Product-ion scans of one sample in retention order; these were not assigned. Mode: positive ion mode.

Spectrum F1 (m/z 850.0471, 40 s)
655.960 50
675.978 146
808.000 999
808.997 154

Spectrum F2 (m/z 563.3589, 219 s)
293.172 575
294.175 138
501.324 51
561.397 999

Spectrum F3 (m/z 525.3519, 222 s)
522.597 33
525.352 999

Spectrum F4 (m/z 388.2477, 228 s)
194.116 50
276.120 275
277.123 74
328.223 89
388.245 999

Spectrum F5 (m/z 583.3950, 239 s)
583.393 999

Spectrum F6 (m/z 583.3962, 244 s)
583.392 999
583.892 877

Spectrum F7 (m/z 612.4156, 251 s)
612.414 999

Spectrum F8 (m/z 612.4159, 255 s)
612.414 999

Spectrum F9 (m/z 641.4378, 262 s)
606.393 38
641.435 999

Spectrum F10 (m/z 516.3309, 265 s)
175.105 37
248.129 130
266.144 65
267.146 27
344.182 62
404.202 111
405.213 31
456.308 168
457.309 75
516.331 999

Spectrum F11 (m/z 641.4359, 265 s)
571.318 31
641.436 999

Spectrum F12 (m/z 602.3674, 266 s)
246.149 54
274.141 128
292.155 177
370.195 51
430.221 87
482.311 54
542.346 180
602.367 999

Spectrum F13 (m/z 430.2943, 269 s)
318.166 165
319.176 49
427.336 129
428.337 79
430.292 999

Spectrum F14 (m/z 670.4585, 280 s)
670.457 999
670.958 951

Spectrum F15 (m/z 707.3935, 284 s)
226.952 82
362.927 48
705.507 68
707.390 999

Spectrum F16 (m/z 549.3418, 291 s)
225.073 77
433.258 53
437.212 141
489.316 165
490.317 45
549.337 999

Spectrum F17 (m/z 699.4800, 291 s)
226.948 140
362.922 47
699.476 999

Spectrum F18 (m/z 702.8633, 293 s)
226.950 268
362.924 71
430.919 43
699.479 999
699.982 980
700.480 504
700.985 152

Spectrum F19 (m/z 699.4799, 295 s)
226.949 122
699.475 999

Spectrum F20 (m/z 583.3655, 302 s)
277.171 24
312.172 28
368.352 69
401.194 19
581.356 34
583.363 999

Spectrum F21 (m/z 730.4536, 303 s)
254.152 62
260.161 54
272.163 63
282.152 56
300.161 75
301.162 41
318.169 61
328.157 47
346.166 141
498.286 60
560.328 32
610.406 58
611.413 33
670.427 140
671.437 83
672.439 75
728.496 502
730.450 999

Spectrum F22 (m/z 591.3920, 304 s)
367.142 31
479.265 148
480.265 39
589.409 28
591.386 999

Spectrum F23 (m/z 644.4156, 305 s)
234.148 45
256.133 69
274.144 41
280.152 49
320.152 102
472.264 111
473.270 38
474.280 51
477.317 105
532.294 49
534.301 51
584.394 163
585.391 69
586.405 74
587.406 39
641.451 42
642.425 310
644.413 999

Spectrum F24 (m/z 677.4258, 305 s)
279.078 49
393.153 40
505.274 143
506.274 51
565.296 67
613.367 26
617.400 181
618.396 59
642.425 41
642.921 28
643.419 37
674.455 88
674.950 35
675.451 39
677.423 999

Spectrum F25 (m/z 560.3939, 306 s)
197.077 42
446.252 142
447.251 42
448.267 157
451.231 48
500.369 43
503.333 68
558.377 999
560.393 828

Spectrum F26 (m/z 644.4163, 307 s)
216.137 61
234.149 63
256.132 48
262.145 85
280.157 66
414.260 72
472.268 80
474.282 156
477.319 200
478.323 116
526.386 73
534.305 56
584.394 123
586.410 204
587.403 51
641.448 71
642.437 83
644.413 999

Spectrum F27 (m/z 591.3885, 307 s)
479.260 118
480.263 29
589.401 33
591.388 999

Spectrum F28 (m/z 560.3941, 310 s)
236.126 33
276.123 20
303.157 31
305.173 32
386.229 30
388.245 82
389.245 23
446.252 21
448.269 80
449.273 28
498.354 26
499.357 19
500.370 192
501.372 74
558.375 116
560.394 999

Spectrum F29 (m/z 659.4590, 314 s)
228.134 397
246.149 731
269.149 488
274.142 704
292.157 976
310.165 293
314.141 312
353.208 229
374.163 366
426.265 385
465.329 269
486.284 999
487.289 535
546.303 369
577.451 383
598.408 978
599.435 816
600.440 283

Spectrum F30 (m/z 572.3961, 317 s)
175.107 9
202.120 36
220.131 8
230.112 7
248.126 80
249.133 9
266.138 54
288.122 19
289.122 8
317.172 19
348.144 27
400.244 74
401.245 17
460.266 124
461.270 29
512.370 88
513.376 36
572.393 999

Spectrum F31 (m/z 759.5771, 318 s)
226.949 54
279.154 50
391.282 999
392.287 230
757.520 660
758.020 499

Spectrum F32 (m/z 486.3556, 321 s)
374.230 253
375.226 51
483.365 63
486.354 999

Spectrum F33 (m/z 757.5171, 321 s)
352.900 52
757.519 999

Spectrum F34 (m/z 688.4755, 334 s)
226.945 48
244.129 61
251.090 266
269.102 65
308.154 111
516.332 127
517.335 47
576.364 54
628.452 189
629.456 59
631.416 68
632.437 41
685.441 51
686.150 83
686.458 252
686.810 91
688.474 999

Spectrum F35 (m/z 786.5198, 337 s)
226.950 45
255.162 48
272.165 55
282.149 56
300.157 96
318.172 95
328.157 43
346.165 128
442.222 49
554.345 52
555.359 29
614.371 74
615.377 49
666.465 41
674.385 27
726.488 111
727.505 78
786.514 999

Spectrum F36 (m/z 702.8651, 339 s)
226.948 112
256.137 57
274.143 74
302.134 41
320.150 130
362.927 75
416.207 44
528.333 128
529.330 51
588.349 42
640.457 128
700.474 999

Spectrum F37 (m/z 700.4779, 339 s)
226.949 162
228.138 25
246.152 40
274.144 82
292.152 51
302.137 30
303.143 31
320.152 70
362.924 44
416.206 64
417.209 27
528.325 119
529.328 27
588.360 35
640.459 117
641.457 52
698.499 25
700.477 999

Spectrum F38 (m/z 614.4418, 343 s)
390.190 56
502.316 178
503.318 77
611.430 36
611.924 34
614.441 999

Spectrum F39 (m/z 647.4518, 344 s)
423.198 51
535.325 150
647.450 999

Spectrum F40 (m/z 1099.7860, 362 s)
313.181 333
553.391 999
554.392 241
555.391 78
569.383 64

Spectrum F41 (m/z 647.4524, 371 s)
423.196 63
535.321 95
647.447 999

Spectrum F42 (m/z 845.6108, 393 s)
207.096 98
226.951 66
279.085 119
280.089 63
362.915 47
561.338 68
673.467 130
733.483 70
785.592 122
786.592 134
843.613 141
845.609 999

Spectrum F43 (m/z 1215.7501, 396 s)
226.952 18
1215.745 999

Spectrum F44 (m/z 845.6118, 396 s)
207.096 43
251.094 24
279.088 123
280.091 25
297.097 41
561.336 60
562.334 27
621.359 38
673.463 112
674.471 37
730.531 40
733.486 116
734.481 49
785.588 91
786.595 56
842.647 117
843.635 100
845.612 999

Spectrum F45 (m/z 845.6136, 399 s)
233.078 64
261.080 65
279.084 117
297.095 74
561.347 89
575.435 44
673.465 113
674.473 94
733.485 56
785.582 70
842.645 188
843.636 117
845.611 999

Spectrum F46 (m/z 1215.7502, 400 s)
226.947 25
430.913 26
1215.746 999

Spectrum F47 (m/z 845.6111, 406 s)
226.948 103
242.924 82
279.086 137
297.091 105
561.329 64
673.471 84
674.473 116
733.483 70
785.589 132
786.584 77
787.596 54
842.651 120
843.651 101
845.610 999

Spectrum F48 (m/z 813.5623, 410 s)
813.558 999

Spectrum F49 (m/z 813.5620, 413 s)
813.560 999

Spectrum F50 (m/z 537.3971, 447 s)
537.395 999

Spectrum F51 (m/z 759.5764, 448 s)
423.196 39
535.322 116
536.330 43
647.451 174
648.459 68
759.576 999

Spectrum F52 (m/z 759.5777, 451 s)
423.195 33
517.310 22
535.321 106
536.331 57
537.377 18
647.447 187
648.453 61
649.453 22
759.574 999

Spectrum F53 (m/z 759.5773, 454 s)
423.194 57
430.906 30
517.303 31
535.321 154
536.328 60
647.452 168
648.455 61
759.573 999

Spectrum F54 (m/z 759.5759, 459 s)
226.952 68
423.198 49
535.323 76
536.333 48
647.449 170
648.453 77
759.574 999

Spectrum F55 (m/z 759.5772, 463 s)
423.207 45
535.327 137
536.334 45
647.453 264
648.452 98
759.574 999

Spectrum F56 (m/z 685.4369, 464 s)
685.438 999

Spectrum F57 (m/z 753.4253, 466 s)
685.437 999
686.439 505
687.441 143
709.382 59
711.379 54

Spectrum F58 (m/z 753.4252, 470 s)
685.438 222
686.438 134
693.349 120
694.353 66
695.348 72
709.379 999
710.384 515
711.380 673
712.383 218
713.385 74

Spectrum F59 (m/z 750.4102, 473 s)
693.350 87
694.352 41
695.351 47
709.382 999
710.384 434
711.382 435
712.383 103

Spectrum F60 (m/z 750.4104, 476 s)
693.351 90
709.383 999
710.385 484
711.382 468
712.382 105

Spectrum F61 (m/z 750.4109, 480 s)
693.350 104
694.353 41
695.351 48
709.385 999
710.386 486
711.384 477
712.384 115

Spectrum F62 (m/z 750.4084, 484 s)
693.351 106
694.355 51
695.350 55
709.382 999
710.385 511
711.381 540
712.382 126

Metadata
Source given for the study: Actinobacterial Strains
MS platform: Bruker micrOTOF-QIII
Preparation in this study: Bacterial strain extracts analysed by LC-MS on a Bruker micrOTOF-QIII.
Sample: material: sediment; strain: cnq266; method: Bruker micrOTOF-QIII
Project: Extracts and Metadata of 1000 Marine Actinobacterial Strains
